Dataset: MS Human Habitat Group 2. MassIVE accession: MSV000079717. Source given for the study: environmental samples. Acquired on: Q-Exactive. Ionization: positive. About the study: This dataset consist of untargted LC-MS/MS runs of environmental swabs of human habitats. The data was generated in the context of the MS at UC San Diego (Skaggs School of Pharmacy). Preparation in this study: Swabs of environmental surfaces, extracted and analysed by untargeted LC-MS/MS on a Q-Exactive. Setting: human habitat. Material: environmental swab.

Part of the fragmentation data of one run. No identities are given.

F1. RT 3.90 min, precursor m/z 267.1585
mz_values = [81.0705,95.0860,99.0445,107.0858,121.1028,123.0821,125.0962,209.1171,249.1523,267.1618];
intensity_values = [36,39,41,43,35,36,38,42,44,100];

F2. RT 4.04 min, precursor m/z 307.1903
mz_values = [95.0496,95.0860,99.0445,107.0859,109.0664,123.0806,221.1170,289.1843,291.2001,307.1940];
intensity_values = [52,55,91,58,64,68,53,57,97,100];

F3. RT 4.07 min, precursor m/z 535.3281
mz_values = [83.0861,107.0858,111.0807,125.0962,173.0824,175.0980,213.1119,227.1271,401.2173,535.3288];
intensity_values = [9,10,9,14,8,8,12,11,14,100];

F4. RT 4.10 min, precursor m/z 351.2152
mz_values = [89.0602,93.0704,95.0860,99.0444,107.0859,109.0651,123.0807,125.0966,333.2111,351.2142];
intensity_values = [8,8,12,10,11,9,9,7,7,100];

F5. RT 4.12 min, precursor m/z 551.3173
mz_values = [89.0602,107.0858,111.0820,123.0807,125.0962,184.0732,227.1270,335.1825,401.2166,551.3190];
intensity_values = [20,22,17,17,36,31,27,35,17,100];

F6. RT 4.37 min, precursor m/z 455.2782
mz_values = [81.0704,93.0713,95.0859,107.0858,109.1027,121.1028,125.0977,281.1534,419.2575,437.2675];
intensity_values = [58,59,77,75,81,68,50,81,83,100];

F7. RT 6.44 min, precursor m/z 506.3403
mz_values = [89.0602,251.0465,307.1092,308.1179,363.1718,364.1749,419.2343,420.2379,475.2966,476.2987];
intensity_values = [7,39,57,12,100,26,42,14,19,7];

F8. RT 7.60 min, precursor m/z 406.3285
mz_values = [89.0610,133.0869,135.0044,269.0393,350.8011,360.3235,361.3273,388.2449,391.3505,406.3295];
intensity_values = [28,6,8,40,7,86,37,5,8,100];

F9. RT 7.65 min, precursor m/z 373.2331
mz_values = [80.9488,85.0772,90.9771,91.0557,156.9743,279.7902,280.0406,327.1651,327.2270,328.2311];
intensity_values = [3,4,62,3,3,3,3,3,100,24];
